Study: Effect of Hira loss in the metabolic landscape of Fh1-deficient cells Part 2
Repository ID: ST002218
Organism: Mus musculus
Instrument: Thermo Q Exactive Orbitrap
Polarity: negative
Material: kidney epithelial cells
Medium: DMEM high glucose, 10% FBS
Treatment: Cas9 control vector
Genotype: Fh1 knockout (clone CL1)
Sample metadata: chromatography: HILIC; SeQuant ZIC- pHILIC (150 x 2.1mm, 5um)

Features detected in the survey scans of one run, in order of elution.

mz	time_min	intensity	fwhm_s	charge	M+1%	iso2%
158.082	1.56	1.4e5	9	-	-	-
241.108	1.56	1.4e5	10	-	-	-
197.082	1.56	1.3e5	13	-	-	-
267.124	1.56	1.1e5	9	-	-	-
224.093	1.56	1.0e5	9	-	-	-
283.119	1.56	1.0e5	5	-	-	-
217.108	1.56	1.0e5	8	-	-	-
201.124	1.56	9.8e4	4	-	-	-
271.119	1.56	9.7e4	11	-	-	-
184.080	1.58	6.9e5	6	-	-	-
386.199	1.58	3.7e5	5	-	-	-
156.067	1.58	3.2e5	11	-	-	-
306.077	1.58	3.2e5	24	-	-	-
153.072	1.58	2.6e5	8	-	-	-
170.082	1.58	2.0e5	9	-	-	-
311.114	1.58	1.7e5	5	-	-	-
155.071	1.58	1.6e5	29	-	-	-
281.059	1.58	1.6e5	6	-	-	-
243.087	1.58	1.6e5	16	-	-	-
187.109	1.58	1.4e5	10	-	-	-
523.272	1.58	1.3e5	5	-	-	-
237.092	1.58	1.1e5	14	-	-	-
185.045	1.58	1.0e5	5	-	-	-
111.045	1.58	9.0e4	10	-	-	-
245.103	1.58	8.5e4	13	-	-	-
140.072	1.60	7.1e5	24	1	11	-
85.030	1.60	5.9e5	48	-	-	-
84.009	1.60	5.9e5	18	-	-	-
394.171	1.60	4.4e5	8	1	18	-
310.130	1.60	4.3e5	9	1	19	-
184.061	1.60	4.2e5	20	-	-	-
205.064	1.60	3.7e5	10	-	-	-
165.019	1.60	3.0e5	39	-	-	-
217.119	1.60	2.8e5	9	-	-	-
157.051	1.60	2.8e5	29	-	-	-
366.166	1.60	2.3e5	5	-	-	-
372.126	1.60	1.7e5	9	-	-	-
187.061	1.60	1.6e5	23	-	-	-
267.065	1.60	1.4e5	9	-	-	-
329.124	1.60	1.2e5	9	-	-	-
268.060	1.60	1.0e5	9	-	-	-
128.072	1.60	8.0e4	24	-	-	-
141.056	1.60	7.7e4	33	-	-	-
136.071	1.60	7.5e4	6	-	-	-
176.039	1.63	4.4e5	9	-	-	-
183.056	1.63	3.9e5	9	-	-	-
183.069	1.63	2.5e5	4	-	-	-
244.119	1.63	2.5e5	16	-	-	-
201.088	1.63	2.1e5	8	-	-	-
173.046	1.63	1.4e5	24	-	-	-
303.041	1.63	8.9e4	6	-	-	-
146.028	1.65	1.8e5	8	-	-	-
215.056	1.65	1.1e5	21	-	-	-
245.057	1.65	1.0e5	9	-	-	-
90.971	1.65	9.0e4	27	-	-	-
308.058	1.67	2.7e5	23	-	-	-
456.236	1.67	2.4e5	11	-	-	-
174.023	1.67	1.5e5	10	-	-	-
254.080	1.67	1.4e5	10	-	-	-
401.187	1.67	1.4e5	8	-	-	-
122.025	1.67	1.2e5	129	-	-	-
219.102	1.67	1.0e5	21	-	-	-
614.356	1.67	8.9e4	11	-	-	-
73.030	1.69	6.5e5	9	-	-	-
187.007	1.69	3.5e5	14	-	-	-
146.082	1.69	2.7e5	10	-	-	-
109.041	1.69	1.7e5	9	-	-	-
429.191	1.69	1.7e5	11	-	-	-
424.176	1.69	1.1e5	8	-	-	-
95.025	1.69	9.4e4	30	-	-	-
262.067	1.69	7.4e4	8	-	-	-
99.020	1.69	7.4e4	23	-	-	-
100.023	1.71	2.7e5	10	-	-	-
147.030	1.71	2.7e5	24	-	-	-
144.012	1.71	2.0e5	10	-	-	-
242.104	1.71	1.1e5	28	-	-	-
134.047	1.73	5.3e5	10	-	-	-
240.085	1.73	2.7e5	11	-	-	-
298.030	1.73	1.6e5	13	-	-	-
300.028	1.73	1.5e5	13	-	-	-
316.081	1.73	1.3e5	10	-	-	-
94.993	1.73	1.2e5	19	-	-	-
99.009	1.73	1.0e5	58	-	-	-
375.031	1.73	7.7e4	10	-	-	-
215.047	1.75	9.1e4	23	-	-	-
138.020	1.77	7.7e5	19	-	-	-
84.009	1.77	5.5e5	44	-	-	-
192.034	1.77	2.5e5	10	-	-	-
74.991	1.79	2.5e5	24	-	-	-
162.023	1.79	1.3e5	9	-	-	-
144.067	1.79	1.2e5	28	-	-	-
96.970	1.82	7.8e5	9	-	-	-
98.025	1.82	6.3e5	18	-	-	-
102.056	1.82	4.1e5	44	-	-	-
159.066	1.82	1.7e5	33	-	-	-
252.088	1.82	9.4e4	10	-	-	-
355.098	1.84	1.4e5	34	-	-	-
286.013	1.84	1.2e5	14	-	-	-
216.088	1.84	8.4e4	13	-	-	-
203.104	1.84	7.6e4	11	-	-	-
